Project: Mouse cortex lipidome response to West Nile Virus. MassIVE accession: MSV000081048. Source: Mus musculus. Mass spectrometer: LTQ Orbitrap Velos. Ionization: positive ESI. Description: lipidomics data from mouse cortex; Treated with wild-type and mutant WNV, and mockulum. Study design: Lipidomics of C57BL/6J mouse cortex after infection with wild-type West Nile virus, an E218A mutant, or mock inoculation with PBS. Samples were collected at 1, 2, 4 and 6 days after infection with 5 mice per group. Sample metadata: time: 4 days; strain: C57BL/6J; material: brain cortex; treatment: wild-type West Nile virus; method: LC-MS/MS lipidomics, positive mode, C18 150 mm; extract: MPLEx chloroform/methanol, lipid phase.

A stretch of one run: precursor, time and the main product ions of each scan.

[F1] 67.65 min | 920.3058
#Product m/z,I
740.037,2
703.124,2
641.023,2
636.404,2
543.030,2
486.468,2
355.069,6
341.015,2
318.945,2
300.860,2
299.061,43
295.101,5
291.849,2
285.009,9
281.051,33
256.194,2
239.094,44
227.021,6
225.042,98
221.084,100
209.011,11
207.032,6
167.055,15
149.044,71
147.064,5

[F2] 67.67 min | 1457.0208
#Product m/z,I
1440.154,19
1439.094,23
1437.084,17
1413.194,17
1400.247,34
1173.824,17
1095.466,29
945.391,16
883.601,15
881.545,39
880.621,62
879.497,71
878.457,45
877.502,51
855.877,59
854.509,99
853.649,69
852.649,73
851.517,100
850.520,18
849.527,17
823.506,17
803.637,15
606.388,16
604.658,61
579.704,30
578.528,74
408.230,15

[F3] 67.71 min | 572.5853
#Product m/z,I
567.159,25
556.425,48
555.335,38
536.493,34
530.628,51
517.266,67
504.711,14
477.484,13
435.351,30
433.407,100
425.908,9
389.207,18
357.361,15
311.191,59
307.186,29
298.269,17
285.193,23
277.131,35
263.163,13
191.085,19
135.098,51
133.018,21

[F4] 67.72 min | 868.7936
#Product m/z,I
780.730,12
742.786,13
730.872,12
685.423,18
647.032,13
613.641,13
479.477,14
465.454,14
463.179,13
459.366,11
451.453,16
408.974,13
351.660,11
236.927,11
235.785,10
207.998,100
199.168,25
187.809,14
160.076,12
145.887,11

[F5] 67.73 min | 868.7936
#Product m/z,I
859.668,73
850.995,100
850.035,63
823.047,33
811.733,18
810.688,25
809.506,17
784.750,8
782.051,28
751.018,6
732.615,13
727.831,5
686.411,19
672.796,18
584.306,7
527.256,10
513.947,18
376.430,10
339.291,6
293.361,6
208.037,19

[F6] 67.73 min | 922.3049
#Product m/z,I
861.784,5
775.519,5
727.331,5
525.691,5
521.602,5
355.075,5
301.058,11
299.060,33
297.101,7
295.101,10
283.048,9
282.054,11
281.050,24
240.096,8
239.094,39
229.832,5
227.039,14
226.043,12
225.042,78
223.080,19
222.085,17
221.084,100
207.030,7
184.073,6
167.055,16
154.999,5
151.041,12
149.044,76

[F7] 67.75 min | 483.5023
#Product m/z,I
472.723,11
465.473,63
463.568,8
428.363,8
411.436,100
399.407,11
398.453,8
393.417,21
384.403,9
371.377,14
370.443,14
357.420,16
356.359,17
343.205,10
342.381,10
339.285,9
329.386,9
315.333,13
314.346,15
301.223,8
300.362,8
295.086,7
280.189,8
272.241,10
259.239,12
245.273,11
243.148,7
231.208,9

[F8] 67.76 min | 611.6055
#Product m/z,I
602.704,30
594.371,73
593.384,100
591.559,30
581.577,26
579.622,41
567.751,24
555.561,49
542.791,27
539.810,35
514.653,23
512.684,27
511.699,26
503.332,87
501.609,25
499.435,35
492.379,18
473.861,27
447.350,22
434.281,26
423.315,27
357.248,28
356.156,26
355.119,43
315.354,22
283.220,18
241.293,30
169.168,25

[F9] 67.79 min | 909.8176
#Product m/z,I
909.814,100
895.022,1
893.019,7
891.915,7
891.108,4
881.557,1
880.495,5
867.649,1
859.654,1
854.146,2
851.670,1
851.039,3
849.836,2
826.655,2
822.979,2
767.907,1
740.061,1
697.770,1
683.640,1
670.435,1
657.323,1
649.471,3
627.549,1
549.716,1
471.411,1
431.006,1
378.192,1
251.187,1

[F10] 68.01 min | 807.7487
#Product m/z,I
807.759,100
790.658,7
789.634,11
776.122,6
765.428,6
734.794,5
693.983,3
685.697,4
678.942,5
647.532,6
629.712,3
627.966,4
583.529,4
557.524,5
555.294,5
540.554,3
538.530,10
537.660,26
536.756,37
535.624,12
438.437,4
411.109,5
379.328,6
327.304,4
325.279,3
302.179,5
264.263,4
256.247,4

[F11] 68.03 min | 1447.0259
#Product m/z,I
1429.458,63
1428.359,50
1411.035,18
1410.245,24
1386.180,22
1241.766,23
1157.995,18
1063.988,19
899.283,27
895.677,20
894.463,20
872.521,54
871.532,100
870.786,33
853.668,42
850.641,51
849.801,71
848.050,27
845.570,23
843.574,21
825.390,40
823.479,24
799.711,20
796.652,24
767.627,17
714.611,20
696.669,17
598.509,23

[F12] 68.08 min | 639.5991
#Product m/z,I
623.386,12
622.477,64
621.665,100
613.593,7
609.410,13
604.272,8
594.115,10
584.346,10
583.579,34
582.287,6
580.483,12
574.918,7
567.534,7
553.514,7
527.374,7
497.552,10
489.302,8
451.471,14
415.340,8
407.280,7
383.180,17
378.200,10
371.364,6
340.311,6
312.308,8
311.385,12
301.161,7
283.266,19

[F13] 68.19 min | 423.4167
#Product m/z,I
405.264,4
370.403,3
369.349,100
367.373,2
351.351,9
349.347,12
333.408,4
331.371,5
321.393,1
285.240,1
283.264,1
279.312,1
269.145,2
265.207,1
223.234,1
219.165,1
199.203,2
195.181,1
191.218,1
171.103,1
167.071,2
163.063,1
137.105,1
135.074,2
125.098,2
111.153,1
109.099,2
97.108,2

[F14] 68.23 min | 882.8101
#Product m/z,I
795.476,100
560.036,27
541.283,25
479.477,41
451.449,60
431.166,23
327.096,24
314.972,22
299.226,28
278.939,51
273.208,28
238.830,22
231.957,26
123.919,21
95.085,25

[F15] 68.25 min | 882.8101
#Product m/z,I
866.203,20
864.955,69
864.025,31
853.974,11
847.178,16
838.014,11
825.230,32
821.708,11
809.629,24
795.444,100
794.181,35
758.508,30
731.652,9
730.992,17
687.249,11
658.506,12
617.476,14
612.710,8
606.711,8
600.375,10
580.618,26
491.269,7
475.820,15
466.151,7
415.768,5
414.383,22
198.928,7
186.006,8

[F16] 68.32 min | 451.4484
#Product m/z,I
433.433,1
398.223,1
397.412,100
379.398,6
377.407,18
361.442,4
359.409,5
313.367,1
307.373,1
285.351,1
279.351,2
265.311,1
237.289,2
223.130,1
209.189,2
195.238,1
191.211,1
181.195,1
177.225,1
153.165,1
149.134,1
125.141,1

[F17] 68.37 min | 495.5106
#Product m/z,I
477.487,16
475.565,32
439.266,100
425.487,44
411.503,36
405.500,18
397.444,51
383.364,54
369.398,64
355.383,65
341.372,52
335.379,14
327.369,57
321.379,15
313.383,41
299.255,50
293.338,18
285.288,47
271.273,40
265.289,14
257.227,31
247.197,14
243.236,34
237.202,18
229.176,26
223.216,15
215.169,24
195.117,14

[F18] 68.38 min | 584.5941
#Product m/z,I
584.588,100
576.168,3
575.295,5
568.216,2
567.544,36
566.562,27
548.317,3
541.851,4
540.693,3
539.514,5
526.528,6
525.483,4
524.714,6
523.898,4
512.531,5
508.388,3
503.185,5
500.593,2
488.583,3
487.464,4
481.507,2
444.276,2
424.199,2
418.477,3
390.311,5
311.341,5
297.285,2
219.191,2

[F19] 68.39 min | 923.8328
#Product m/z,I
923.823,100
906.641,3
905.808,7
887.998,2
881.100,2
867.887,2
863.820,2
861.062,1
841.891,1
836.127,2
821.630,1
805.536,1
754.176,2
738.629,3
694.779,2
673.563,1
657.548,2
650.492,6
649.413,5
643.482,3
641.314,1
627.648,1
621.123,1
618.613,1
471.359,2
457.306,2
320.688,2
279.054,2

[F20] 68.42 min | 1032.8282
#Product m/z,I
1015.104,35
1014.009,47
999.836,18
995.973,9
973.872,18
972.884,100
971.745,36
969.354,12
930.012,8
889.033,8
885.565,12
850.035,9
848.848,30
793.636,12
776.600,33
768.745,25
750.674,16
749.982,18
748.555,13
747.632,12
737.593,9
703.473,12
652.593,16
616.676,10
604.627,7
563.675,7
549.471,7
337.302,8

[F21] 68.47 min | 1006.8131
#Product m/z,I
1004.789,29
989.523,29
988.838,89
988.052,46
977.888,66
970.922,54
962.155,34
961.502,44
960.888,31
951.880,41
950.644,31
934.942,36
921.078,66
918.127,32
871.954,29
868.871,33
828.712,32
821.771,32
768.681,100
750.494,70
721.844,32
668.530,30
627.790,37
564.449,32
523.685,29
501.586,36
416.424,30
293.188,33

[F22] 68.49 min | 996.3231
#Product m/z,I
370.117,4
359.027,4
355.068,8
301.057,11
300.061,12
299.061,34
297.100,4
296.104,7
295.102,20
283.048,4
282.052,8
281.050,20
241.091,7
240.095,12
239.094,48
227.037,9
226.042,14
225.042,83
223.080,14
222.084,26
221.083,100
209.011,6
207.031,4
167.055,13
151.041,5
150.043,4
149.044,72
146.982,5

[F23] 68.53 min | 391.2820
#Product m/z,I
374.251,4
373.447,9
351.918,3
349.141,2
307.270,3
305.234,2
291.357,1
281.295,1
279.232,100
261.026,30
259.754,4
258.098,3
231.211,2
225.069,1
217.269,1
199.219,2
167.008,17
148.965,74
124.098,1
113.142,26

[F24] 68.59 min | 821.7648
#Product m/z,I
785.695,100
754.385,40
732.400,35
712.073,50
666.771,31
501.289,42
472.519,36
452.696,39
439.522,35
436.511,35
421.344,34
314.213,36
184.072,55
102.112,29
97.926,34

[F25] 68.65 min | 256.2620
#Product m/z,I
238.295,100
220.147,14
209.109,10
202.184,19
201.201,18
199.190,9
196.240,26
186.139,4
178.186,5
149.099,6
147.101,9
144.183,20
130.117,17
125.099,6
109.092,12
93.056,7
83.073,6

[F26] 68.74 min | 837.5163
#Product m/z,I
822.048,1
821.353,26
819.988,2
795.240,1
791.684,8
761.545,5
653.559,6
652.605,1
464.464,100
463.421,28
446.465,52
445.538,18
348.433,1
341.020,3
339.943,12
333.366,1
305.345,1
277.299,1
249.269,1

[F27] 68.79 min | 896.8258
#Product m/z,I
894.803,29
879.686,37
878.909,100
878.078,75
852.970,28
839.441,33
837.855,36
832.876,18
823.192,18
799.950,26
798.832,18
760.454,20
744.621,17
713.481,36
711.653,41
689.616,18
669.469,19
655.166,25
640.601,29
593.671,23
537.704,22
528.438,24
513.523,25
466.471,20
459.348,29
401.211,16
366.356,16
337.276,17

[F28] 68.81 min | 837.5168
#Product m/z,I
820.357,19
819.021,2
652.593,4
480.427,2
463.465,100
445.442,45
444.824,2
389.457,1
349.377,1
347.384,1
339.958,14
333.345,1
305.287,1

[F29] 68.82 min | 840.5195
#Product m/z,I
823.514,52
822.762,39
793.693,22
783.452,6
782.531,15
781.639,18
765.778,9
763.611,24
755.530,7
695.556,14
655.653,100
654.808,11
633.693,17
585.683,8
555.394,5
547.680,8
491.328,8
481.666,7
466.688,46
464.534,86
445.942,16
416.274,7
402.362,5
340.926,7
335.414,8
266.272,6
253.921,13
231.110,7

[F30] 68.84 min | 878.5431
#Product m/z,I
866.213,8
860.880,23
859.857,45
857.761,5
856.706,7
847.127,7
841.616,8
819.463,9
818.559,11
813.059,8
806.868,8
792.451,11
715.538,11
648.737,5
626.017,13
621.848,9
612.218,6
605.373,5
604.683,100
598.826,16
597.572,20
595.503,7
594.609,7
581.897,8
566.801,9
511.876,10
486.214,7
276.000,10

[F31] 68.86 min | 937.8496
#Product m/z,I
920.866,34
920.082,100
919.200,44
910.004,12
909.241,40
906.794,12
903.185,12
894.114,24
879.600,18
877.893,15
854.803,22
850.005,13
804.110,25
802.550,13
790.000,12
775.585,17
747.461,18
685.284,41
673.355,16
653.641,11
639.602,12
629.614,39
601.297,14
534.643,11
531.420,13
440.540,16
433.108,19
283.163,13

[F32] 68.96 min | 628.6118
#Product m/z,I
628.608,100
612.558,46
611.559,72
610.491,11
592.873,2
575.775,2
569.057,2
555.812,1
546.480,22
545.601,43
544.529,7
541.560,2
481.523,7
480.474,8
467.465,12
466.485,7
452.534,9
423.423,3
342.293,23
264.311,7
222.250,2
214.270,5
208.101,5
207.117,6
206.011,4
186.240,2
171.122,2
170.196,5

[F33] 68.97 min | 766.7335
#Product m/z,I
749.685,55
748.656,12
625.545,31
605.692,4
577.532,5
551.498,5
549.508,23
535.426,3
523.484,52
521.505,60
509.449,11
507.497,11
495.447,100
493.452,42
479.462,18
467.421,17
465.521,11
451.545,6
437.427,5
423.380,6
381.268,5
367.341,6
353.305,9
339.255,8
325.241,18
311.285,7
297.197,5
283.188,4

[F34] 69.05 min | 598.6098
#Product m/z,I
581.568,34
568.818,100
556.628,47
549.339,18
544.590,21
540.258,78
527.570,32
526.151,55
507.343,25
501.392,47
479.784,87
390.457,22
366.211,54
313.336,56
312.356,44
188.104,15
182.177,17
161.066,14

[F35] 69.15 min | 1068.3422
#Product m/z,I
1052.055,28
1051.037,100
1033.037,7
1021.015,7
1015.295,6
1010.702,10
1009.104,31
1007.348,6
997.956,7
984.347,9
981.152,11
969.957,8
955.053,6
937.133,6
886.058,6
864.613,7
813.234,22
689.917,6
677.470,6
632.503,10
619.372,6
465.388,6
370.194,28
369.135,64
296.185,35
295.096,33
280.998,29
221.062,27

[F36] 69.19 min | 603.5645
#Product m/z,I
586.693,12
585.688,60
581.191,4
575.706,4
559.808,3
548.449,11
547.539,10
530.769,5
529.466,18
528.291,4
512.569,20
451.790,5
446.381,3
368.342,6
351.257,12
329.202,6
321.334,16
295.118,5
266.179,3
265.213,100
264.247,31
247.147,22
175.171,5
163.155,25
151.186,9
149.123,10
136.065,7
135.086,8

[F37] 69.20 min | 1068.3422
#Product m/z,I
1051.209,31
1050.091,100
1032.128,11
1028.144,9
1024.720,11
1022.229,7
1012.649,34
1010.168,9
1008.987,7
1008.009,25
985.064,7
935.039,7
934.241,6
924.120,9
912.158,10
866.812,8
798.703,8
796.967,6
772.933,8
736.406,6
705.794,9
623.654,5
499.709,6
443.264,9
369.146,27
295.111,21
281.189,19
221.053,15

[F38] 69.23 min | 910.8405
#Product m/z,I
901.324,29
897.409,32
893.741,59
892.845,100
891.869,55
878.478,38
874.145,27
866.622,65
854.656,31
850.738,32
826.174,31
819.905,43
812.734,24
798.732,31
656.350,22
655.298,32
650.647,90
646.894,39
638.655,46
631.765,44
626.911,47
603.659,27
489.821,32
473.562,27
424.330,23
400.345,25
360.341,26
282.949,61

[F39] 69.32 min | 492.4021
#Product m/z,I
486.072,7
476.085,21
474.443,68
456.485,57
451.394,100
437.167,39
420.508,11
405.465,15
404.319,24
389.663,24
381.296,13
320.255,18
304.250,27
250.217,21
151.086,28
112.845,9
109.076,28

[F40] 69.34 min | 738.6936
#Product m/z,I
722.562,7
721.628,30
720.733,100
720.120,4
703.631,6
679.506,2
667.953,1
666.659,2
656.653,1
641.679,2
558.805,2
549.392,1
535.534,2
521.582,5
507.606,2
493.389,4
482.248,2
479.532,25
477.341,1
465.332,5
451.452,3
439.344,1
361.384,2
311.190,1
297.135,3
255.207,3
241.263,3
227.147,3

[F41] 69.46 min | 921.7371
#Product m/z,I
904.742,66
903.520,25
893.716,7
884.255,10
863.920,6
861.484,13
847.418,8
836.534,24
738.563,7
731.565,8
669.574,16
650.539,22
649.869,10
649.263,12
622.558,25
621.571,14
618.968,8
600.639,16
576.529,100
575.598,79
549.702,6
535.598,6
521.676,8
507.591,19
494.555,7
451.448,10
395.366,6
311.270,6

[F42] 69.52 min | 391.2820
#Product m/z,I
374.269,10
373.407,63
347.215,12
346.251,6
337.281,8
333.137,7
297.338,36
294.305,34
279.200,100
275.284,19
261.274,9
233.077,4
219.238,8
173.080,6
167.102,19
148.978,98
113.129,34

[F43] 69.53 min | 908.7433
#Product m/z,I
891.585,10
890.818,100
889.895,47
882.145,6
880.917,23
877.100,6
865.356,12
863.682,5
861.876,9
849.232,14
798.105,9
765.556,9
741.622,16
703.387,12
662.883,9
657.270,14
656.180,9
648.532,10
628.612,5
607.420,10
478.397,16
459.408,14
436.154,7
429.407,11
408.217,7
393.419,9
356.208,5
313.863,9

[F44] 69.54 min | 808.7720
#Product m/z,I
599.437,2
560.608,2
544.909,2
461.768,2
391.811,2
373.449,2
355.308,2
269.704,2
264.268,12
242.227,2
239.013,2
197.080,5
185.076,6
184.073,100
146.982,3
139.935,2
126.080,2
111.074,2
96.951,2

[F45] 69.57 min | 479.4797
#Product m/z,I
461.396,1
426.469,13
425.431,100
424.801,2
407.423,5
406.421,4
405.413,16
389.461,4
387.412,5
339.399,1
321.290,2
307.289,1
293.267,2
279.298,2
237.226,1
227.234,1
223.206,1
213.243,2
199.187,1
191.151,1
185.134,1
177.196,1
167.201,1
153.111,1
139.108,1
137.084,1
125.071,2
111.115,2

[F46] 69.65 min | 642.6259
#Product m/z,I
625.527,100
575.236,4
572.691,4
559.481,94
558.477,15
503.531,10
437.791,4
437.484,7
338.229,4
334.785,4
302.720,4
259.819,4
222.213,4
210.015,4
207.075,16
206.072,43
186.856,4
170.096,13

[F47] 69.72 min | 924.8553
#Product m/z,I
907.707,5
906.986,5
906.030,4
879.814,1
865.405,1
850.974,1
836.363,1
826.033,1
751.374,1
678.696,1
670.580,1
669.484,60
650.483,2
647.723,1
645.562,14
643.557,4
623.816,1
622.441,1
621.520,100
599.469,4
597.560,15
442.436,1
351.265,4
327.223,1
313.309,3

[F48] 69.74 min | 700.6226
#Product m/z,I
519.662,75
474.759,77
324.157,75
297.736,100
291.698,69
289.927,63
265.144,72
229.760,73
195.874,62
165.041,67
164.127,67
134.997,72
123.117,91
97.100,98

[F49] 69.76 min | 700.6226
#Product m/z,I
684.896,2
684.245,5
683.496,100
682.187,4
673.794,6
665.658,4
644.643,2
642.618,2
641.604,4
640.597,5
627.652,3
615.632,2
602.810,5
591.599,3
574.763,2
541.347,2
455.342,3
445.308,4
441.356,5
438.539,5
436.504,2
435.217,2
411.290,3
308.301,4
305.357,3
291.228,3
237.009,2
196.146,2

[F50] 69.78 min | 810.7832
#Product m/z,I
792.737,3
782.914,2
766.656,1
756.660,3
755.011,1
752.508,4
751.620,19
713.664,1
702.898,2
699.074,1
650.100,3
648.672,48
632.782,10
631.445,2
630.656,100
628.556,1
627.497,2
618.747,4
600.398,1
585.490,1
569.447,2
563.592,2
557.658,2
555.497,2
531.472,1
456.380,1
384.469,3
366.443,1

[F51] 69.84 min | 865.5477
#Product m/z,I
848.567,12
847.922,4
827.836,1
508.613,2
492.146,5
491.523,100
489.994,1
473.523,61
403.465,1
391.346,2
375.446,2
339.975,11
333.336,1
319.343,2
291.273,1
